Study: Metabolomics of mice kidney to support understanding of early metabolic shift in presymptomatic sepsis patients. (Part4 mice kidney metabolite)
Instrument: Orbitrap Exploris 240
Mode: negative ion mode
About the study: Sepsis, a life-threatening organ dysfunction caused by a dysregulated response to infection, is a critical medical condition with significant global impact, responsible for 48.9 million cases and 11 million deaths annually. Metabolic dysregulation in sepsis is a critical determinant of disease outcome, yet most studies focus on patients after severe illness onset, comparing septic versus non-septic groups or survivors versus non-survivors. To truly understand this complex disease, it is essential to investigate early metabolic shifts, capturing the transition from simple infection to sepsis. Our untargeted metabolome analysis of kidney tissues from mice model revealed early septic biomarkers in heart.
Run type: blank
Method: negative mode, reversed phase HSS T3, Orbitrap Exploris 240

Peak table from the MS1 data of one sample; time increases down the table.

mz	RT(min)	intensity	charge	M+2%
75.009	13.23	3.0e4	-	-
201.859	13.23	2.8e4	-	-
437.814	13.23	2.7e4	-	-
407.879	13.23	2.5e4	-	-
101.981	13.25	3.1e4	-	-
233.890	13.25	3.0e4	-	-
212.921	13.26	4.6e4	-	-
778.711	13.26	3.3e4	-	-
340.203	13.26	2.8e4	-	-
181.908	13.26	2.6e4	-	-
219.951	13.27	1.1e5	-	-
201.867	13.27	8.5e4	-	-
227.796	13.27	4.5e4	-	-
425.170	13.27	4.2e4	-	-
597.790	13.27	4.1e4	-	-
500.784	13.27	3.6e4	-	-
660.711	13.27	3.4e4	-	-
464.803	13.27	3.1e4	-	-
579.812	13.27	3.1e4	-	-
158.901	13.27	3.0e4	-	-
159.947	13.27	2.8e4	-	-
195.811	13.27	2.6e4	-	-
197.808	13.28	3.8e4	-	-
176.949	13.28	2.8e4	-	-
218.860	13.28	2.7e4	-	-
204.974	13.28	2.5e4	-	-
414.851	13.29	3.8e4	-	-
413.195	13.29	3.6e4	-	-
550.800	13.29	3.0e4	-	-
147.939	13.29	2.5e4	-	-
349.866	13.30	4.2e4	-	-
541.824	13.30	3.3e4	-	-
203.074	13.30	2.7e4	-	-
135.895	13.31	3.7e4	-	-
266.896	13.31	3.6e4	-	-
173.876	13.31	3.5e4	-	-
308.864	13.31	3.3e4	-	-
204.018	13.31	3.3e4	-	-
262.858	13.31	3.1e4	-	-
573.789	13.32	5.6e4	-	-
